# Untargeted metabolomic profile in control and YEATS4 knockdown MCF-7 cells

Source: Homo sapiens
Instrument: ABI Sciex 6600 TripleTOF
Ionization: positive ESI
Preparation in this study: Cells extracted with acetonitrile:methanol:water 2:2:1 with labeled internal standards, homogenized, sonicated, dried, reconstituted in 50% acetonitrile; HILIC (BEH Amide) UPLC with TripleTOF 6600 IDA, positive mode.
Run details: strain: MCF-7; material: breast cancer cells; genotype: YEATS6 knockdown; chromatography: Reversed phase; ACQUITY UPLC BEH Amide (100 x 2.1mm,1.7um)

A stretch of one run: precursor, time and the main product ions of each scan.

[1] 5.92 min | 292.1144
49.0560	200
60.0479	200
61.0145	200
79.0536	200
113.9881	400
121.0318	599
123.0610	999
128.0130	400
142.0478	400
147.1274	400

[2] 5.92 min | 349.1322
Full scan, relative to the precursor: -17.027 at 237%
76.0267	122
84.0483	365
130.0515	243
142.0378	854
147.0899	243
170.0327	365
171.0807	999
201.0798	243
215.0511	243
252.1071	365

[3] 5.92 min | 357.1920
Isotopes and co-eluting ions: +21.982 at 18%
60.0447	171
70.0667	999
84.0869	171
116.0727	427
127.0940	171
147.1189	171
155.0856	541
157.1048	171
203.1056	256
242.1241	256

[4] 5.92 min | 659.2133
70.0655	666
162.9752	666
191.0505	666
207.0138	666
359.0955	666
491.1702	666
513.1573	999
543.1393	666
641.0431	666
659.2175	999

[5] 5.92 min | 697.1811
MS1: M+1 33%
359.1115	613
360.1216	306
375.0807	460
397.0702	306
513.1509	886
527.1542	460
528.1711	306
529.1276	999
543.1393	460
551.1109	306

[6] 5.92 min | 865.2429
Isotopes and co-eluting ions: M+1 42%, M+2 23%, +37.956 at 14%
359.1035	400
513.1605	400
527.1703	599
528.1678	400
529.1340	999
543.1492	599
681.2103	400
697.1817	599
719.1755	599
792.3882	400

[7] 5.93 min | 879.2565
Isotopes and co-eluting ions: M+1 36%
207.0199	132
266.2189	88
359.1062	88
375.0889	132
527.1671	295
543.1393	999
695.2164	278
711.1927	401
733.1765	440
879.2587	674

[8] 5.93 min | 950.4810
112.0980	182
208.8539	182
345.0986	182
414.7286	182
527.1703	182
543.1590	182
731.3244	182
733.1613	182
879.2546	272
950.4846	999

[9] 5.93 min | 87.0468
40.0358	428
41.0388	500
42.0351	999
43.0268	500
43.9648	428
45.0354	500
46.0597	500
49.8963	500
50.9060	428
70.0303	999

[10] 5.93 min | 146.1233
41.0397	23
43.0194	746
44.0505	39
45.0354	688
58.0673	57
60.0828	410
87.0469	999

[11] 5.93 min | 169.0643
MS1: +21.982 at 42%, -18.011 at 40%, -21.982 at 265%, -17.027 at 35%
43.0194	84
45.0354	208
58.0651	52
59.0750	23
60.0828	398
87.0456	999
96.0509	39
134.0631	193
146.1217	39
152.0761	31

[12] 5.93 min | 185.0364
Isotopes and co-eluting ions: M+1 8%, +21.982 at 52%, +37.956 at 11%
56.9673	749
58.9800	500
67.9826	500
72.0761	749
87.1007	749
96.0178	999
98.9846	999
102.9683	749
109.0802	500
126.0063	749

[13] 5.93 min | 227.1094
53.9585	500
55.0563	500
56.9641	500
60.0316	500
93.0460	500
96.0109	500
97.0188	999
102.9712	999
124.0154	999
125.0159	999

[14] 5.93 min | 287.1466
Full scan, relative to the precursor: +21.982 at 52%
42.9476	31
70.0655	999
72.0880	31
76.0414	31
81.0263	31
84.0805	31
84.9772	31
87.0378	31
127.0892	94
155.0909	63

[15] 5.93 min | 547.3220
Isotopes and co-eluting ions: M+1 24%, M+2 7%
70.0644	10
127.0940	10
155.0926	10
237.1400	10
354.2358	15
365.2066	33
382.2402	15
400.2523	20
530.2952	15
547.3200	999

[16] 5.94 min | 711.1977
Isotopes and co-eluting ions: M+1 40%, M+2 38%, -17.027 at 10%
191.0466	77
207.0178	192
359.1062	192
375.0726	243
381.0926	77
397.0618	115
527.1671	999
543.1360	887
547.3266	785
565.1182	192

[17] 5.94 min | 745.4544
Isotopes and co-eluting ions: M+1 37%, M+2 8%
745.4540	999

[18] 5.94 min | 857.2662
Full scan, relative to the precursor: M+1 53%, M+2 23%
689.2042	25
711.1965	61
745.4503	999
857.2698	70

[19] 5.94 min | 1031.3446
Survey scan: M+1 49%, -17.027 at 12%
175.9400	69
543.1360	69
689.1857	69
695.2275	192
711.2227	104
857.2863	139
857.4097	69
863.2921	174
885.2615	250
1031.3508	999

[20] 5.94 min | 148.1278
41.0397	31
42.0452	49
56.0524	59
57.0543	120
74.0086	66
84.0470	309
85.0510	999
86.0363	23
89.0527	22

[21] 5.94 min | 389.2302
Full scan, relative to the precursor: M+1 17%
56.0514	145
57.0533	145
74.0618	145
84.0470	321
85.0510	925
116.0757	145
158.1016	193
175.1263	193
203.1536	145
389.2316	999

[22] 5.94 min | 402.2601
86.0963	250
89.0593	250
129.1045	500
169.0993	500
234.0875	500
272.1446	500
289.1768	749
340.0575	500
389.2344	999
402.2622	999

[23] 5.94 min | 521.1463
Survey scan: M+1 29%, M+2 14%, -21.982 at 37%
62.0563	38
72.0868	38
73.0109	38
106.9070	38
191.0485	189
353.0914	600
357.0610	113
358.0576	75
375.0725	468
521.1470	999

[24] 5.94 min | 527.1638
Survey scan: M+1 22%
191.0465	649
359.1061	999
375.0589	25
381.0952	194
521.1438	44

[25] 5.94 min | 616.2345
191.0485	786
272.9752	245
359.1088	999
360.1028	245
375.0779	245
381.0980	245
448.1490	245
521.1470	245
527.1670	614
616.2377	911

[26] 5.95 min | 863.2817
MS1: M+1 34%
177.8709	25
191.0485	37
320.2641	25
359.1035	25
416.3357	25
527.1605	688
528.1742	25
695.2236	425
717.1981	314
863.2919	999

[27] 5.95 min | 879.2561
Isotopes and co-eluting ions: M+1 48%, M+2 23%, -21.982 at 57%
277.0117	82
321.3692	82
359.1141	82
527.1670	650
543.1359	999
695.2088	397
711.2039	621
717.2056	123
733.1725	633
863.2837	163

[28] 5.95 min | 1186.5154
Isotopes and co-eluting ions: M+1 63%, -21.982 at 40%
241.1431	34
359.0955	68
510.0928	68
543.1425	102
733.1801	68
879.2460	136
879.4336	68
929.7581	68
1018.2588	68
1186.4994	999

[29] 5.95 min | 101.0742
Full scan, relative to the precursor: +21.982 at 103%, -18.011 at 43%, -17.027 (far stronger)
41.0406	157
42.0169	52
43.0222	52
48.9881	52
55.0479	52
56.0493	999
59.0534	52
64.0088	52
68.9968	52
84.0508	209

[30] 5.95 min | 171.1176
68.0510	203
83.0617	417
84.0663	399
85.0770	167
96.0674	376
97.0728	571
99.0685	154
110.0790	370
124.0905	125
125.0929	999
